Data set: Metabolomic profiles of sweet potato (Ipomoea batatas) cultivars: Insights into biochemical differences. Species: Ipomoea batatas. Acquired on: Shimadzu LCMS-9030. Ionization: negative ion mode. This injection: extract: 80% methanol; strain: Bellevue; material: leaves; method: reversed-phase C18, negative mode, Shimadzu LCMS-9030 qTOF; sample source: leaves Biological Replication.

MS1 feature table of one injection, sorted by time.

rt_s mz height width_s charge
139 369.0831 4.4e4 20 -
140 437.0706 7.1e3 21 -
143 299.0774 7.3e3 13 1
149 465.1045 5.4e3 16 -
150 175.0610 9.9e3 12 -
161 417.1043 9.2e3 13 -
166 343.1037 1.4e4 14 -
169 539.1182 6.7e3 9 1
170 503.1415 3.5e4 8 -
170 341.0881 1.9e4 8 1
171 504.1448 8.6e3 9 1
172 383.0989 5.4e3 8 -
173 180.0382 6.4e3 11 1
173 179.0348 5.9e4 12 -
174 695.1846 4.5e3 12 -
174 135.0448 1.0e4 13 -
174 421.0757 1.0e4 9 1
178 707.3730 6.1e3 9 1
184 857.2378 2.3e4 18 -
185 353.0129 4.8e3 5 -
185 858.2412 9.6e3 17 -
186 353.0084 5.1e3 4 -
187 192.0595 4.7e3 22 -
188 708.3615 7.0e3 10 -
188 353.2333 5.1e3 19 -
188 353.2104 6.4e3 19 -
189 191.0560 4.9e4 23 -
189 729.1664 4.5e4 24 -
189 353.1664 6.9e3 18 -
189 707.3891 4.8e3 11 -
189 451.0594 1.4e4 22 -
189 760.0963 6.4e3 20 1
190 708.3327 5.2e3 3 -
190 354.0917 1.0e5 24 -
190 730.1698 1.7e4 24 1
190 707.1847 4.4e5 21 1
191 191.0148 7.2e3 21 -
191 353.0883 4.2e5 26 -
191 710.1929 1.2e4 19 -
191 173.0453 7.1e3 20 -
191 708.9327 4.7e3 2 -
192 355.0939 1.8e4 24 -
192 705.1688 5.9e3 20 -
195 708.3391 6.3e3 3 -
196 707.3737 4.5e3 5 -
197 707.3633 6.3e3 2 -
199 375.0703 7.7e3 10 -
199 787.1958 1.3e4 5 1
200 421.0758 9.0e3 10 -
200 451.1254 1.1e4 6 1
201 611.1581 4.6e3 5 -
201 503.1417 7.7e3 6 1
201 803.2263 5.4e3 6 1
202 805.2149 7.3e3 9 1
202 511.1467 8.2e3 11 1
203 399.0971 6.0e3 6 1
203 641.1528 5.0e3 6 1
204 443.1930 6.3e3 4 1
205 695.1843 4.7e3 4 1
205 341.0881 1.6e4 4 1
207 289.0719 3.5e4 4 1
208 369.0831 2.7e4 4 1
208 465.0175 1.8e4 4 -
208 370.0862 4.6e3 3 -
208 543.0459 5.9e3 4 -
209 487.1464 5.9e3 6 1
210 363.0760 2.2e4 5 1
210 909.2326 1.3e4 4 1
210 891.2226 7.2e3 3 1
210 595.1682 2.4e4 4 1
210 305.0703 1.1e5 5 1
211 465.1411 3.7e4 5 -
211 625.1424 1.1e4 5 -
211 729.1662 5.9e3 4 -
211 659.1661 4.4e3 5 1
211 466.1445 9.5e3 5 1
211 979.2381 5.1e3 5 1
212 951.2439 3.5e4 5 1
212 191.0131 5.9e3 3 -
212 353.0883 2.8e5 6 1
212 191.0560 2.2e4 6 1
212 933.2329 1.6e4 5 1
212 707.1845 7.2e4 4 1
212 375.0702 4.8e3 6 1
214 929.2166 4.6e3 3 1
214 575.1207 1.1e4 4 1
214 515.1407 4.8e3 5 1
214 837.1931 4.7e3 5 -
214 406.1659 7.1e3 5 -
215 885.2120 5.2e3 5 1
216 447.1516 4.7e3 4 1
216 337.0933 1.0e4 5 1
216 531.1155 8.8e4 8 -
216 534.1326 5.8e3 7 -
217 533.1285 2.1e4 7 -
217 923.2486 4.5e3 5 -
217 532.1190 2.5e4 8 -
217 434.1044 6.9e3 5 2
217 273.0077 5.9e3 5 1
217 980.2762 5.6e3 5 -
218 869.2166 2.5e4 7 1
218 965.2581 3.0e4 5 1
218 867.2013 5.1e3 10 -
218 979.2714 1.2e4 5 -
218 947.2489 1.0e4 4 1
218 935.2484 8.1e3 4 1
218 925.2291 5.2e3 4 1
218 383.0989 4.5e3 4 -
218 379.1614 5.6e3 3 1
219 967.2492 1.2e4 5 1
219 949.2565 6.1e3 4 1
219 556.1342 5.3e3 4 -
219 387.1667 2.5e4 5 1
219 341.0906 6.2e3 4 1
220 515.1257 6.4e3 3 -
220 803.1859 8.8e3 7 1
220 911.1917 5.5e3 3 1
220 771.2008 5.9e4 3 1
221 367.1040 3.7e4 5 1
221 303.0909 6.8e3 5 1
221 735.2160 6.0e3 3 -
221 980.2466 5.0e3 5 -
222 993.2546 2.4e4 4 1
222 161.0817 7.1e3 5 1
222 661.1194 6.6e3 5 -
222 873.2328 2.3e4 3 1
223 625.1426 3.5e5 5 1
223 595.0777 9.4e3 5 1
223 820.1909 4.9e3 6 -
223 963.2441 6.8e3 3 1
224 563.1424 5.3e3 5 -
224 337.0933 9.0e3 3 -
224 711.1432 1.6e4 3 1
224 635.1634 4.8e3 3 1
224 667.1534 5.7e3 3 1
224 547.1337 5.3e3 5 1
225 979.2648 9.2e3 1 1
225 383.1387 5.0e3 3 1
225 395.1929 4.6e3 3 1
225 677.1733 7.5e3 4 1
226 665.1743 4.4e3 3 -
226 515.0166 5.6e3 1 -
227 515.6278 5.5e3 11 -
228 515.0038 6.6e3 3 -
228 515.3243 4.9e3 4 -
228 515.6515 5.6e3 10 -
229 515.5983 4.5e3 10 -
229 515.8119 4.5e3 10 -
229 515.7112 5.0e3 10 2
229 515.0162 6.4e3 2 -
229 191.0560 4.3e3 8 -
230 353.0883 2.7e4 8 1
230 467.1604 4.6e3 5 1
231 897.1217 3.2e4 4 1
231 627.0499 1.4e4 9 -
231 557.0618 1.1e4 4 1
231 380.9929 1.1e4 4 -
231 693.1476 1.1e4 9 1
231 493.1000 8.3e3 4 1
231 613.0938 7.5e3 11 -
231 628.0529 4.6e3 8 -
231 609.1467 1.5e4 6 1
231 477.1049 5.7e3 10 1
232 463.0892 1.8e4 7 1
233 515.1209 5.7e5 16 1
233 515.3241 5.3e3 4 -
233 516.2878 4.5e3 6 -
233 515.7627 4.5e3 10 2
233 515.4147 4.7e3 10 -
233 353.0112 9.7e3 3 -
233 989.2388 4.7e3 4 1
234 505.0999 2.1e4 6 1
235 607.1319 3.0e4 5 1
235 549.0897 7.5e3 7 -
235 921.2156 6.4e4 4 1
235 516.6250 4.3e3 2 -
236 473.1098 6.5e3 11 -
236 304.9799 9.3e3 5 -
237 405.0869 1.0e5 4 1
237 371.1355 1.2e4 4 1
237 447.0941 8.4e3 5 -
237 695.1626 6.3e3 7 -
238 593.1520 5.8e3 5 -
238 194.0539 3.1e4 6 -
238 691.1685 7.2e3 5 1
238 549.1990 5.1e3 6 -
238 193.0508 1.9e5 7 -
238 499.1255 1.7e4 5 -
238 161.0243 4.6e3 6 1
238 133.0292 4.5e3 5 -
238 195.0555 4.5e3 5 -
238 721.1792 4.4e3 4 1
239 461.1100 1.6e4 5 1
239 505.2665 5.7e3 5 1
239 263.0960 1.4e4 4 -
239 823.2148 6.5e3 5 1
239 335.0347 5.0e3 5 1
239 529.1364 2.4e4 6 1
239 500.1293 5.2e3 5 1
240 707.1634 5.0e3 11 -
240 395.0085 4.7e4 5 1
240 911.1372 1.9e4 5 1
240 591.1370 1.1e4 5 1
240 513.1051 4.3e3 9 -
240 489.1050 7.1e3 5 1
241 677.1530 7.2e4 5 1
241 671.1206 6.9e3 8 1
241 515.2732 5.6e3 1 -
242 483.1520 5.0e3 5 1
242 545.1711 5.4e3 6 -
242 519.1180 5.3e3 4 1
242 519.2457 7.1e3 5 -
243 521.2614 2.1e4 6 1
243 287.1502 9.7e3 4 1
243 475.2560 6.9e3 5 1
243 281.1397 4.4e3 4 1
243 518.1372 1.0e4 5 -
243 623.2364 5.6e3 4 1
244 561.1265 6.4e3 4 1
244 473.1462 1.2e4 4 -
244 567.1188 4.9e3 5 1
245 571.0774 6.7e3 4 -
245 480.2543 4.7e3 8 -
245 433.2449 5.1e3 5 -
245 479.2507 1.8e4 8 -
245 623.1424 4.7e3 4 1
246 783.2196 1.6e4 4 1
246 445.1511 1.3e4 4 1
246 495.1914 4.3e3 10 1
246 267.0910 5.0e4 4 1
247 579.2094 6.9e3 9 1
247 823.2713 5.1e3 4 1
247 413.1462 5.0e3 5 1
247 531.1518 7.7e4 5 1
247 805.2405 1.2e4 4 1
247 799.2506 6.0e3 3 -
248 289.1117 4.4e4 4 1
248 497.2072 3.9e4 5 1
248 487.1619 3.6e4 6 1
248 911.1371 2.3e4 4 1
248 821.2714 1.1e4 4 1
248 315.0513 2.6e4 5 1
248 927.1682 2.6e4 3 1
249 395.0085 2.4e5 5 1
249 409.0241 3.5e4 5 1
249 314.9797 7.7e3 3 -
249 813.0072 4.9e3 4 -
249 893.1835 5.1e3 3 1
250 497.1676 1.5e4 5 -
250 681.2778 7.7e3 9 1
250 314.9752 5.9e3 1 -
250 453.1775 8.2e3 5 1
251 603.2094 4.8e3 6 -
251 519.1157 4.9e3 5 -
251 723.5045 5.2e4 4 1
251 714.4788 5.0e3 4 -
251 459.2244 4.6e3 11 -
252 715.4745 5.0e3 4 1
252 677.4988 4.7e3 4 1
252 713.4756 1.2e4 4 -
253 459.2609 9.6e3 4 1
253 509.1676 2.2e4 4 1
253 463.2556 2.5e4 4 1
253 505.2664 1.0e5 4 1
253 465.1775 1.3e4 4 -
253 453.2256 4.5e3 4 -
254 311.1173 1.3e4 4 -
254 663.2673 4.5e3 4 -
254 461.2401 1.3e4 8 -
254 649.3083 4.7e3 3 1
254 647.2918 4.3e3 4 -
254 503.2508 3.6e4 4 1
255 445.2450 4.7e3 4 1
255 573.1627 2.0e4 3 1
255 529.1730 7.1e3 3 1
255 919.1992 5.1e3 3 1
255 380.0168 6.4e3 5 -
256 379.0136 3.3e4 5 -
256 925.1529 3.0e4 8 1
256 914.2860 5.6e3 7 -
256 581.1924 1.1e4 4 1
256 570.2386 4.7e3 6 -
256 271.0249 4.2e3 9 1
257 983.1951 2.3e4 4 1
257 911.2678 7.6e3 5 -
257 409.9957 4.2e3 4 -
257 583.2078 2.3e4 5 1
257 313.9697 1.8e4 1 -
257 314.0436 1.3e4 8 -
257 409.7300 5.7e3 2 -
257 913.2825 1.3e4 7 -
257 409.4498 8.4e3 4 -
257 410.1607 5.0e3 6 -
257 409.2299 4.9e3 4 -
257 298.9459 4.3e3 2 -
257 410.1359 4.3e3 6 -
258 653.1199 5.9e3 4 -
258 409.3771 5.3e3 6 -
258 409.8726 4.9e3 5 -
258 413.0262 4.8e3 7 -
258 565.1971 9.0e3 4 1
258 299.0200 6.8e3 8 -
258 409.4248 6.4e3 6 -
258 409.7780 6.1e3 6 -
258 409.8498 5.5e3 6 3
258 409.3242 5.1e3 6 -
258 409.9210 4.9e3 6 3
258 409.8231 4.7e3 5 -
258 409.8033 4.4e3 3 -
258 329.0672 2.4e4 7 1
258 409.5696 6.9e3 5 -
258 409.0245 6.4e5 9 1
258 313.9648 2.3e4 5 -
258 409.4765 8.4e3 6 -
258 409.2851 8.2e3 6 3
258 409.5507 6.8e3 3 1
258 409.3495 5.6e3 6 3
258 409.5063 5.3e3 3 -
259 841.0386 3.1e4 7 1
259 328.9955 2.0e4 5 1
259 409.5964 7.3e3 6 -
259 409.5250 6.8e3 3 -
259 409.7068 5.7e3 5 -
259 412.0268 1.8e4 7 -
259 595.0778 1.5e4 6 1
259 454.1743 5.2e3 6 -
259 313.9701 1.7e4 3 -
259 409.7518 6.1e3 6 -
259 409.4003 5.1e3 3 -
259 989.2425 4.5e3 7 -
260 611.2393 4.3e3 3 1
260 453.1710 2.1e4 6 -
260 949.6734 7.1e3 6 1
262 577.2844 8.6e3 11 1
262 477.0117 7.4e3 13 -
263 431.0062 5.0e3 13 1
263 572.2549 2.6e4 5 1
264 493.2301 1.3e4 5 1
264 395.1389 4.2e3 8 -
264 663.3038 5.0e3 5 1
264 621.2932 1.4e4 7 1
265 665.2831 4.9e4 6 1
265 461.2402 9.0e3 5 1
265 663.2676 8.3e3 8 1
265 414.1600 5.7e3 5 1
265 503.2509 1.8e4 7 1
266 549.2356 7.3e3 6 1
267 579.2827 8.4e3 6 1
267 523.2773 7.1e3 4 -
267 409.1472 5.5e3 2 -
267 353.0884 4.7e3 30 -
267 493.3012 5.1e3 4 -
268 625.1427 4.3e3 38 -
268 515.1206 3.3e4 41 1
268 492.2976 1.5e4 4 -
268 479.1967 3.0e4 9 1
269 487.2559 1.2e5 11 1
270 441.2503 5.0e3 9 1
270 443.2296 5.8e3 7 1
270 403.1981 2.2e4 5 1
270 445.2450 1.8e4 12 1
272 361.1873 6.7e3 7 -
272 485.2402 8.6e3 8 -
272 939.1687 7.6e3 7 1
272 869.0698 1.5e4 6 -
272 343.0076 9.1e3 4 -
273 423.0401 3.7e5 7 1
273 327.2181 6.4e3 8 1
273 343.0829 5.9e3 7 -
273 295.1223 5.5e3 5 1
273 870.0730 6.2e3 6 1
274 445.0222 6.9e3 8 1
275 491.0275 9.0e3 8 -
275 423.1855 6.4e3 2 -
276 343.0065 4.6e3 2 -
278 213.1497 5.7e4 5 -
279 643.1718 9.8e3 7 1
279 193.0506 8.1e3 62 -
279 214.1531 7.8e3 5 1
280 649.2788 4.6e3 13 1
281 461.0169 5.2e3 8 1
281 393.0292 1.5e5 8 1
281 647.2725 4.5e4 14 1
282 645.2568 5.8e3 7 -
284 563.2147 4.4e4 5 -
284 519.2247 2.2e4 6 1
284 564.2182 1.4e4 5 -
286 604.2858 6.2e3 13 -
286 603.2825 1.8e4 14 -
286 207.1390 4.6e3 5 -
289 477.2141 1.4e4 6 1
290 561.2719 1.4e4 11 1
292 293.1761 1.2e4 6 -
298 239.0876 4.5e3 7 -
298 553.2280 5.3e3 6 -
299 487.2559 1.3e5 6 1
299 971.4886 5.5e3 4 -
304 435.2164 4.7e3 6 -
304 445.2451 1.9e4 6 1
309 647.2725 1.0e4 6 1
